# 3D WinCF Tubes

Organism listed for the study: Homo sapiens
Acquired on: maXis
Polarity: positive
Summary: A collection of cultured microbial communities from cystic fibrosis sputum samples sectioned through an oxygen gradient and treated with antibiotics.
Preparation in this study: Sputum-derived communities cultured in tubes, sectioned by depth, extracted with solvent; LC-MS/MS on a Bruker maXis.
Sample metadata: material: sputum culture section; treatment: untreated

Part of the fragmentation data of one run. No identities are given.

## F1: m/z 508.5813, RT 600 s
**++++, above 50% of base peak** 508.582
**++, 4-15%** 137.084, 142.941, 184.072, 270.320, 284.293
**+, below 4%** 83.992, 158.819, 242.278, 254.277, 255.241, 255.280, 256.294, 257.301, 277.218, 283.264, 284.326, 284.684, 286.303, 317.138, 320.150, 332.811, 334.826, 341.362, 343.064, 372.215, 377.200, 381.333, 397.271, 419.402, 431.336, 467.339, 500.422, 506.317, 506.556, 506.596

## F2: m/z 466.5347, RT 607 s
**++++, above 50% of base peak** 466.535
**++, 4-15%** 236.989, 242.287, 245.115, 270.310, 271.325, 290.245, 360.776, 448.703
**+, below 4%** 57.083, 65.930, 113.134, 124.088, 171.094, 184.070, 210.098, 214.262, 218.079, 223.805, 245.068, 247.014, 308.329, 313.333, 332.303, 334.179, 343.167, 351.320, 374.851, 396.178, 408.370, 418.975, 448.315, 450.393, 464.028, 464.304, 464.516

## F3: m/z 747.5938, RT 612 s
**++++, above 50% of base peak** 184.073
**+++, 15-50%** 185.077, 603.530, 605.551
**++, 4-15%** 80.023, 87.049, 93.074, 135.115, 139.152, 145.100, 175.118, 176.115, 177.116, 183.981, 203.129, 267.264, 324.902, 339.290, 340.301, 364.262, 377.167, 385.273, 386.280, 418.239, 433.221, 463.420, 577.515, 602.535, 604.540, 607.498, 630.534, 709.000, 743.650, 744.646, 744.798, 745.460

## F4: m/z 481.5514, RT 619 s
**++++, above 50% of base peak** 481.549
**+++, 15-50%** 98.096, 124.094, 131.018, 135.113, 189.013, 193.085, 216.058, 227.258, 228.176, 228.227, 240.271, 241.271, 254.283, 256.271, 263.091, 270.321, 271.322, 278.978, 284.302, 294.315, 326.313, 327.310, 336.365, 352.386, 353.185, 384.128, 411.364, 421.211, 424.326, 437.368, 439.391, 441.303, 464.512, 478.522, 479.432

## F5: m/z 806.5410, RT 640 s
**++++, above 50% of base peak** 738.548, 739.553
**+++, 15-50%** 184.075, 621.484, 624.522, 740.563, 745.477
**++, 4-15%** 86.097, 87.042, 95.087, 135.088, 137.131, 144.089, 169.131, 204.128, 210.900, 337.291, 355.206, 400.730, 448.308, 495.035, 569.377, 573.415, 574.425, 599.486, 602.854, 619.513, 623.501, 627.561, 666.473, 690.007, 725.638, 747.490, 749.570, 760.539, 804.546

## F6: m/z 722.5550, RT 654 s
**++++, above 50% of base peak** 542.496, 666.485, 722.559
**+++, 15-50%** 120.966, 146.980, 184.075, 342.306, 423.356, 543.497, 605.556, 667.489, 719.013
**++, 4-15%** 113.113, 155.007, 216.926, 245.168, 254.245, 303.181, 327.332, 339.206, 360.270, 408.704, 498.743, 529.054, 542.554, 546.645, 560.432, 591.559, 606.612, 620.552, 653.461, 655.352, 661.430, 668.599, 719.517, 720.647

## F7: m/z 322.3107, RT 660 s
**++++, above 50% of base peak** 322.309
**++, 4-15%** 97.053, 110.060, 111.065, 123.077, 127.086, 135.007, 148.077, 153.117, 162.102, 166.121, 176.094, 179.146, 185.104, 192.842, 194.153, 208.212, 214.113, 221.908, 222.181, 223.190, 224.093, 238.138, 239.090, 244.185, 247.111, 252.133, 267.134, 269.172, 282.141, 294.900, 295.197, 320.167
**+, below 4%** 97.116, 140.105, 224.823

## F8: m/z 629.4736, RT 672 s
**++++, above 50% of base peak** 629.480
**+++, 15-50%** 310.300, 313.266
**++, 4-15%** 87.042, 149.133, 150.108, 177.122, 190.045, 218.916, 226.942, 232.178, 267.088, 291.989, 296.093, 301.208, 312.047, 346.874, 352.304, 360.213, 361.943, 369.084, 373.220, 392.897, 397.929, 411.348, 419.223, 420.306, 455.329, 467.537, 487.360, 549.060, 560.968, 561.496, 588.468, 625.443, 627.627

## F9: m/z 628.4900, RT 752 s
**++++, above 50% of base peak** 560.503
**+++, 15-50%** 561.504
**++, 4-15%** 117.071, 168.112, 177.117, 215.141, 219.054, 221.139, 226.956, 233.028, 266.845, 269.234, 298.023, 313.281, 317.202, 323.281, 330.906, 330.957, 341.068, 439.771, 499.681, 562.511, 563.513, 583.503, 601.551, 625.618, 626.334, 626.628
**+, below 4%** 313.911, 355.071, 355.933, 399.033, 505.304, 555.966, 559.901, 626.663

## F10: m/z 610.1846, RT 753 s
**++++, above 50% of base peak** 239.094, 355.069
**+++, 15-50%** 149.043, 221.083, 240.096, 281.051, 285.011, 299.064, 326.964, 344.974, 356.071, 415.032, 419.001, 560.498
**++, 4-15%** 150.047, 167.056, 169.052, 216.254, 222.082, 224.070, 266.998, 283.260, 284.055, 286.010, 287.003, 300.059, 300.095, 301.065, 346.976, 352.925, 357.072, 400.987, 415.885, 416.030, 420.000, 563.519

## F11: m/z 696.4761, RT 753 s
**++++, above 50% of base peak** 560.501
**+++, 15-50%** 561.504, 562.504, 694.630
**++, 4-15%** 90.973, 135.046, 158.013, 158.963, 162.047, 175.138, 189.022, 227.196, 254.043, 288.120, 289.258, 311.293, 316.841, 317.018, 328.870, 354.057, 484.267, 501.415, 526.355, 526.629, 541.036, 541.513, 559.520, 560.570, 560.604, 560.965, 563.502, 577.531, 651.567, 652.598, 661.474, 693.526

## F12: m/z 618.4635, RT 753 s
**++++, above 50% of base peak** 560.500
**+++, 15-50%** 144.827, 561.506, 616.573
**++, 4-15%** 101.073, 111.111, 124.084, 134.092, 135.005, 135.099, 162.057, 167.055, 204.187, 216.930, 239.164, 242.158, 283.268, 284.259, 304.290, 306.325, 343.116, 381.329, 398.362, 414.860, 420.046, 449.314, 494.560, 513.519, 520.570, 552.545, 561.582, 562.506, 563.015, 569.206, 616.469, 616.529
